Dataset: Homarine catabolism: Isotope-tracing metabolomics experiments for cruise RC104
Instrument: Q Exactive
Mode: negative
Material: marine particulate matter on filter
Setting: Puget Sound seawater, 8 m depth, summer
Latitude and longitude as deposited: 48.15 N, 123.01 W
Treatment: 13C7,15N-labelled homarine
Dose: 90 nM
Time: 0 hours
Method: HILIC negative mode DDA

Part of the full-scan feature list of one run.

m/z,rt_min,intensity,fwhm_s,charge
135.0552,6.95,1.8e4,17,-
150.0299,6.95,1.7e4,11,-
139.0501,6.95,1.6e4,13,-
156.0556,6.95,1.5e4,40,-
87.0074,6.95,1.4e4,39,-
281.2481,6.95,1.2e4,19,-
248.9728,6.95,1.2e4,9,-
61.0165,6.97,4.1e4,12,-
125.0344,6.97,3.2e4,8,-
182.9547,6.97,1.5e4,68,-
200.0934,6.97,1.5e4,11,-
116.0340,6.97,1.4e4,25,-
187.0618,6.97,1.4e4,5,-
133.0395,6.97,1.3e4,13,-
135.0300,7.00,4.4e4,15,-
169.0973,7.00,2.7e4,114,-
143.9145,7.00,1.2e4,85,-
157.0148,7.02,6.9e4,9,-
96.9343,7.02,2.7e4,21,-
121.0282,7.02,2.0e4,8,-
262.9035,7.02,1.4e4,22,-
325.1842,7.02,1.3e4,9,-
212.0169,7.04,4.1e4,35,-
63.9994,7.04,2.6e4,59,-
61.0361,7.06,5.2e4,35,-
152.0012,7.06,4.7e4,25,-
154.9463,7.06,1.8e4,11,-
155.9991,7.06,1.3e4,11,-
160.0142,7.06,1.1e4,30,-
118.0398,7.10,7.3e4,7,-
133.0508,7.10,6.1e4,5,-
163.0616,7.10,5.6e4,7,-
97.0394,7.10,5.1e4,39,-
96.0554,7.10,4.5e4,8,-
108.0554,7.10,3.9e4,8,-
172.0618,7.10,2.6e4,12,-
76.9868,7.10,2.2e4,16,-
304.9201,7.10,1.9e4,12,-
165.0772,7.10,1.9e4,5,-
160.0507,7.10,1.8e4,15,-
191.0189,7.10,1.8e4,20,-
184.0620,7.10,1.8e4,5,-
117.0188,7.10,1.5e4,22,-
161.0823,7.10,1.4e4,13,-
95.0602,7.10,1.3e4,28,-
121.0282,7.13,2.8e4,9,-
61.0017,7.15,2.5e4,50,-
96.9761,7.18,6.5e4,30,-
188.0920,7.18,1.8e4,50,-
98.9325,7.18,1.5e4,30,-
173.9767,7.18,1.2e4,11,-
180.9572,7.20,8.1e4,103,1
61.1153,7.20,3.2e4,10,-
212.8766,7.20,1.7e4,17,-
211.2795,7.22,4.1e4,13,-
105.9347,7.24,3.7e4,112,-
281.2484,7.24,1.3e4,10,-
84.0190,7.26,1.5e4,9,-
61.0045,7.26,1.3e4,57,-
212.0266,7.26,1.2e4,9,-
248.9728,7.30,1.7e4,26,-
117.0545,7.30,1.6e4,77,-
283.1297,7.35,3.9e4,18,-
141.0003,7.37,6.9e4,85,-
212.1324,7.39,3.4e4,45,-
222.9106,7.39,1.6e4,68,-
182.0482,7.39,1.5e4,21,-
160.9532,7.39,1.1e4,35,-
61.1149,7.41,8.0e4,5,-
121.0282,7.41,2.7e4,6,-
136.8619,7.41,1.6e4,26,-
80.9155,7.43,3.8e4,39,-
61.0202,7.43,1.4e4,21,-
262.9035,7.43,1.3e4,17,-
96.9104,7.43,1.2e4,14,-
254.0150,7.46,2.1e4,39,-
116.8984,7.46,1.2e4,30,-
103.9189,7.48,8.6e4,5,-
133.0508,7.48,6.8e4,17,-
61.1149,7.48,6.1e4,9,-
63.9912,7.48,5.4e4,7,-
116.9273,7.48,4.9e4,82,-
108.0190,7.48,4.3e4,10,-
113.0344,7.48,2.4e4,6,-
62.9844,7.48,2.3e4,12,-
119.0238,7.48,2.2e4,15,-
228.0694,7.48,2.1e4,156,-
133.0589,7.48,2.1e4,12,-
164.0819,7.48,1.7e4,47,-
101.0231,7.48,1.6e4,39,-
325.1840,7.48,1.5e4,22,-
162.0774,7.48,1.4e4,64,-
139.0502,7.48,1.4e4,9,-
132.0191,7.48,1.2e4,35,-
139.0614,7.48,1.2e4,15,-
155.0815,7.50,3.4e4,24,-
238.9481,7.52,3.4e4,38,-
134.8649,7.52,2.2e4,21,-
109.0758,7.52,1.2e4,47,-
133.0507,7.54,4.2e4,5,-
322.9179,7.54,1.1e4,22,-
61.1149,7.57,8.3e4,8,-
101.9796,7.57,1.3e4,19,-
61.0166,7.59,6.7e4,5,-
61.0362,7.59,3.9e4,4,-
105.9881,7.59,3.8e4,101,-
206.9366,7.59,1.4e4,13,-
212.1144,7.59,1.2e4,19,-
154.9463,7.59,1.1e4,59,-
98.0347,7.63,2.1e4,6,-
94.0034,7.63,1.9e4,7,-
107.9329,7.63,1.8e4,91,-
116.0340,7.63,1.2e4,23,-
211.2790,7.66,4.1e4,13,-
142.9620,7.66,2.4e4,136,-
156.9421,7.68,3.0e4,70,-
157.0100,7.68,1.2e4,30,-
61.0169,7.69,5.5e4,15,-
212.2365,7.69,2.2e4,25,-
264.9275,7.69,1.6e4,12,-
101.0343,7.69,1.5e4,85,-
200.0933,7.71,1.5e4,25,-
110.0235,7.71,1.3e4,56,-
61.0256,7.71,1.3e4,30,-
139.9164,7.76,1.2e4,26,-
133.0508,7.79,5.1e4,23,-
161.0456,7.79,2.3e4,17,-
94.0285,7.79,1.5e4,23,-
150.0299,7.79,1.5e4,21,-
210.0776,7.79,1.2e4,11,-
158.0072,7.81,6.2e4,361,-
147.0188,7.81,1.2e4,11,-
102.9874,7.83,4.2e4,10,-
112.9843,7.83,2.0e4,69,-
258.0443,7.85,2.1e4,18,-
212.0253,7.85,1.5e4,57,-
184.0066,7.85,1.1e4,30,-
61.0168,7.87,5.2e4,7,-
95.9748,7.87,5.0e4,132,-
61.0360,7.87,3.7e4,14,-
121.0282,7.87,2.5e4,31,-
166.0612,7.87,1.8e4,11,-
200.0384,7.87,1.2e4,21,-
117.0184,7.87,1.2e4,55,-
191.0931,7.87,1.1e4,12,-
212.2380,7.90,1.3e4,11,-
157.0104,7.92,1.2e4,12,-
61.1149,7.94,5.6e4,8,-
61.0014,7.94,1.7e4,11,-
174.0663,7.94,1.5e4,33,-
61.0026,7.94,1.4e4,31,-
336.3270,7.94,1.3e4,60,-
61.0170,7.97,2.7e4,14,-
139.0501,7.97,2.0e4,28,-
121.0282,7.99,2.6e4,8,-
200.0933,7.99,1.5e4,8,-
132.0191,7.99,1.5e4,45,-
151.0615,7.99,1.1e4,15,-
164.0343,8.01,1.8e4,53,-
61.0256,8.01,1.4e4,29,-
61.1150,8.04,8.0e4,22,-
61.0167,8.04,7.1e4,5,-
131.0351,8.04,5.7e4,24,-
211.2790,8.04,4.7e4,22,-
258.0803,8.04,1.9e4,30,-
71.0125,8.04,1.5e4,34,-
158.9553,8.06,1.3e4,70,-
325.1841,8.06,1.2e4,20,-
256.0858,8.06,1.2e4,45,-
114.9005,8.08,3.1e4,76,-
84.9893,8.10,1.8e4,40,-
135.9815,8.10,1.3e4,8,-
123.9008,8.13,5.5e4,211,-
168.0143,8.13,2.0e4,14,-
61.0014,8.13,1.8e4,9,-
141.0182,8.13,1.4e4,28,-
100.0027,8.13,1.2e4,49,-
146.0348,8.15,2.0e4,58,-
147.0665,8.18,8.6e4,6,-
107.0238,8.18,8.3e4,6,-
157.0510,8.18,7.8e4,7,-
138.0661,8.18,7.7e4,6,-
159.0666,8.18,7.7e4,13,-
124.0504,8.18,7.7e4,14,-
171.0667,8.18,7.3e4,20,-
122.0347,8.18,7.1e4,27,-
163.0616,8.18,7.1e4,7,-
95.0237,8.18,6.9e4,6,-
65.9972,8.18,6.2e4,7,-
186.0777,8.18,6.1e4,6,-
144.0556,8.18,5.8e4,6,-
66.0085,8.18,5.6e4,6,-
175.0617,8.18,5.1e4,6,-
146.0713,8.18,5.1e4,7,-
99.0187,8.18,5.0e4,77,-
108.0554,8.18,5.0e4,6,-
97.0394,8.18,5.0e4,11,-
149.0457,8.18,4.7e4,6,-
108.0190,8.18,4.6e4,9,-
96.0554,8.18,4.5e4,13,-
